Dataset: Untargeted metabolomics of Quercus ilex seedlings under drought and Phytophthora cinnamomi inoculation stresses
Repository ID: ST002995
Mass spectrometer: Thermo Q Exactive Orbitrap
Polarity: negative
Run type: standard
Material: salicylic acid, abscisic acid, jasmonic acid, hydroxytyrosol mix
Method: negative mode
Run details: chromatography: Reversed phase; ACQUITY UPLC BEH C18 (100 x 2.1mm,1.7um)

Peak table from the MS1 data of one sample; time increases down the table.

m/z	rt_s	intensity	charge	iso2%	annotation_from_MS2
263.1287	381	2.9e6	1	-
117.9286	381	2.7e6	-	-
115.9205	385	2.8e6	-	-
112.9855	386	3.1e8	-	-
78.9590	386	2.6e6	-	-
137.0242	386	1.8e6	-	-	C7H5O3-
187.0974	388	4.8e6	1	-	Azelaic acid, C9H16O4 [M-H]-
96.9695	389	2.7e7	1	-
130.9440	389	6.3e6	-	-
112.9855	390	3.1e8	-	-
115.9205	392	3.0e6	-	-
144.9233	392	2.3e6	-	-
100.9335	393	1.4e7	-	-
96.9695	394	2.5e7	-	-
78.9590	394	2.6e6	-	-
130.9440	399	6.7e6	-	-
101.9337	399	1.9e6	-	-
115.9205	399	2.8e6	-	-
100.9335	401	1.5e7	-	-
113.9887	402	7.2e6	-	-
112.9815	403	2.3e6	1	-
408.0509	403	1.5e6	1	-
263.1288	403	2.4e8	1	1
331.1162	403	3.0e7	1	2
153.0920	403	2.4e7	1	-
527.2646	403	1.1e7	1	6
361.1055	403	1.1e7	1	2
399.1033	403	9.2e6	1	-
219.1389	403	7.8e6	1	-
309.1341	403	6.6e6	1	-
383.0874	403	5.0e6	1	3
549.2466	403	4.5e6	1	-
363.0538	403	3.6e6	1	-
377.1212	403	3.4e6	1	-
152.0841	403	2.9e6	1	-
166.9936	403	2.8e6	1	-
151.0763	403	2.6e6	1	-
467.0909	403	1.9e6	1	-
154.9735	403	1.8e6	-	-
393.0866	403	1.7e6	1	-
299.1052	403	1.6e6	-	-
535.0779	403	1.4e6	1	-
136.0527	403	1.4e6	-	-
451.0750	403	1.4e6	1	-
122.0371	403	1.3e6	-	-
130.9440	405	7.1e6	1	-
117.9286	405	2.6e6	-	-
91.0036	407	4.5e6	-	-
112.9897	407	2.0e6	-	-
112.9855	408	3.2e8	-	-
96.9695	408	2.5e7	-	-
116.9284	408	2.2e7	-	-
100.9335	408	1.5e7	-	-
144.9233	408	2.4e6	-	-
110.9757	409	2.9e6	-	-
117.9285	410	2.6e6	-	-
112.9855	412	3.2e8	-	-
115.9205	413	2.9e6	-	-
130.9440	415	7.2e6	-	-
78.9590	415	2.4e6	-	-
117.9286	417	2.7e6	-	-
101.9337	419	2.2e6	-	-
112.9855	420	3.3e8	1	-
100.9335	420	1.6e7	-	-
78.9590	420	2.4e6	-	-
117.9286	420	2.6e6	-	-
144.9233	421	2.4e6	-	-
101.9337	421	2.1e6	-	-
117.9286	423	2.7e6	-	-
130.9440	426	7.5e6	-	-
239.0923	428	1.6e6	1	-
112.9817	428	2.3e6	-	-
112.9855	432	3.3e8	-	-
78.9590	432	2.3e6	-	-
101.9337	432	2.1e6	-	-
117.9286	433	3.0e6	-	-
101.9337	435	2.1e6	-	-
209.1183	437	8.6e7	1	-	C12H17O3-
277.1056	437	1.4e7	1	1	C13H18NaO5-
345.0928	437	4.3e6	1	3
91.0036	437	3.5e6	-	-
78.9590	441	2.2e6	-	-
100.9335	442	1.7e7	-	-
91.0036	442	3.8e6	-	-
144.9233	442	2.4e6	-	-
112.9895	442	2.1e6	-	-
101.9337	444	2.2e6	-	-
112.9855	448	3.2e8	1	-
130.9440	448	8.5e6	-	-
115.9205	449	3.6e6	-	-
78.9590	451	2.2e6	-	-
112.9855	453	3.2e8	1	-
130.9440	454	8.6e6	-	-
117.9286	454	2.8e6	-	-
101.9337	454	2.3e6	-	-
100.9335	455	1.8e7	-	-
112.9818	455	2.4e6	-	-
117.9286	459	2.7e6	-	-
112.9896	460	2.2e6	-	-
100.9335	461	1.8e7	-	-
